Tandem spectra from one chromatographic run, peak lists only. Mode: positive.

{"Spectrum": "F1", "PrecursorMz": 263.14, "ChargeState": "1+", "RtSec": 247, "mz_array": [119.086, 126.055, 131.086, 143.086, 145.102, 152.070, 157.101, 171.117, 173.096, 175.112, 189.091, 189.127, 199.112, 203.105, 204.102, 217.085, 217.121, 218.118, 245.044, 245.127, 246.113, 263.139], "intensity_array": [8, 13, 8, 9, 8, 8, 10, 10, 9, 9, 8, 8, 10, 8, 12, 12, 17, 10, 13, 11, 14, 100]}

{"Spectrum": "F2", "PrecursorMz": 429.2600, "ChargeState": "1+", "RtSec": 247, "mz_array": [83.049, 95.049, 109.065, 123.081, 135.081, 137.060, 159.081, 159.118, 173.096, 189.091, 215.107, 229.123, 259.097, 283.133, 329.139, 347.110, 347.151, 365.121, 375.147, 393.118, 393.237, 411.251], "intensity_array": [53, 39, 45, 42, 38, 40, 41, 39, 38, 46, 39, 38, 41, 43, 58, 53, 59, 56, 54, 38, 49, 100]}

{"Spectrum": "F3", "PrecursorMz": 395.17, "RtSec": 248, "mz_array": [109.065, 157.102, 215.107, 243.101, 253.123, 257.117, 269.117, 271.132, 285.112, 285.148, 303.124, 313.107, 313.144, 331.118, 331.155, 341.139, 349.129, 359.114, 359.150, 377.125, 377.164, 395.174], "intensity_array": [34, 31, 38, 43, 30, 45, 31, 30, 61, 32, 35, 47, 57, 81, 47, 32, 56, 49, 52, 93, 62, 100]}

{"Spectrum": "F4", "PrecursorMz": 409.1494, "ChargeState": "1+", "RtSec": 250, "mz_array": [173.096, 211.112, 239.107, 241.123, 253.122, 255.138, 257.116, 271.133, 281.117, 283.133, 285.112, 299.128, 317.139, 327.123, 345.135, 355.119, 363.147, 373.127, 373.167, 391.140, 391.181, 409.149], "intensity_array": [22, 26, 23, 23, 28, 22, 22, 30, 28, 21, 24, 46, 28, 51, 68, 28, 35, 49, 22, 73, 22, 100]}

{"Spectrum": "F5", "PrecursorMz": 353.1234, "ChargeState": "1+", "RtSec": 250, "mz_array": [157.101, 159.117, 161.096, 173.096, 187.112, 201.091, 215.107, 229.122, 243.102, 243.138, 247.096, 261.112, 271.097, 271.133, 289.107, 289.144, 307.118, 317.103, 317.139, 335.114, 335.152, 353.122], "intensity_array": [35, 33, 35, 43, 42, 38, 48, 39, 54, 47, 31, 51, 42, 58, 63, 78, 59, 42, 73, 69, 70, 100]}

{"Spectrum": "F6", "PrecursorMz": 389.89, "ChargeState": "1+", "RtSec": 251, "mz_array": [91.054, 217.959, 245.954, 372.859, 389.885], "intensity_array": [9, 7, 100, 100, 5]}

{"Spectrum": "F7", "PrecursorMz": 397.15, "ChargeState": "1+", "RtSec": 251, "mz_array": [109.065, 161.096, 199.112, 201.091, 203.107, 227.107, 229.123, 231.101, 241.123, 245.117, 269.117, 271.133, 273.112, 287.128, 297.112, 305.139, 315.122, 333.134, 343.118, 351.145, 361.130, 379.139], "intensity_array": [34, 34, 38, 36, 35, 35, 34, 33, 44, 40, 49, 43, 42, 69, 42, 38, 100, 99, 50, 50, 86, 90]}

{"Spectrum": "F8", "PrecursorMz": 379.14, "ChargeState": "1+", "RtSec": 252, "mz_array": [109.065, 171.117, 173.097, 199.112, 225.127, 227.107, 241.122, 255.102, 269.118, 271.133, 273.113, 287.128, 297.112, 297.149, 315.123, 315.159, 333.135, 343.119, 343.156, 361.131, 361.169, 379.140], "intensity_array": [17, 19, 17, 19, 19, 27, 26, 19, 33, 20, 24, 31, 24, 21, 48, 26, 29, 34, 23, 50, 35, 100]}

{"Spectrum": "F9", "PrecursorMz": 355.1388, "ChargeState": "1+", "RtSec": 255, "mz_array": [157.102, 161.096, 187.112, 189.091, 199.112, 203.107, 217.123, 227.107, 229.123, 231.102, 231.137, 245.117, 263.127, 273.112, 273.148, 291.123, 301.107, 309.133, 319.118, 319.155, 337.130, 355.137], "intensity_array": [36, 39, 36, 39, 43, 52, 43, 48, 39, 51, 35, 75, 46, 93, 41, 100, 52, 52, 98, 47, 84, 62]}

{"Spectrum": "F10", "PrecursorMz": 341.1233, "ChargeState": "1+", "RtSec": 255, "mz_array": [147.113, 161.097, 187.112, 189.091, 203.107, 213.092, 217.086, 217.122, 231.102, 231.137, 249.112, 259.096, 259.133, 277.107, 277.143, 287.128, 295.115, 305.102, 305.138, 323.113, 323.148, 341.122], "intensity_array": [33, 27, 30, 34, 38, 27, 29, 32, 50, 30, 32, 40, 31, 60, 34, 28, 45, 48, 39, 78, 29, 100]}

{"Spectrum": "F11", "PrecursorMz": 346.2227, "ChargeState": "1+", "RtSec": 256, "mz_array": [81.070, 93.070, 95.049, 95.086, 102.055, 105.070, 107.086, 119.086, 120.066, 133.101, 135.081, 145.101, 147.117, 159.117, 265.109, 311.114, 328.213, 346.226], "intensity_array": [2, 3, 2, 2, 47, 3, 2, 3, 18, 3, 2, 3, 3, 2, 2, 3, 12, 100]}

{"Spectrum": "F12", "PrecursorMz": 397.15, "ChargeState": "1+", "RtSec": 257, "mz_array": [119.086, 147.080, 159.081, 189.092, 215.108, 225.128, 227.107, 229.123, 241.123, 245.117, 269.117, 273.112, 287.128, 297.112, 305.138, 315.122, 315.159, 333.134, 343.118, 351.145, 361.130, 379.140], "intensity_array": [32, 35, 32, 33, 33, 31, 44, 31, 38, 36, 56, 39, 67, 49, 40, 97, 37, 100, 36, 48, 71, 77]}

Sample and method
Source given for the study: environmental samples
Acquired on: Q Exactive
Material: seawater dissolved organic matter
Latitude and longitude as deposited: 34.85 N, 121.49 W
Method: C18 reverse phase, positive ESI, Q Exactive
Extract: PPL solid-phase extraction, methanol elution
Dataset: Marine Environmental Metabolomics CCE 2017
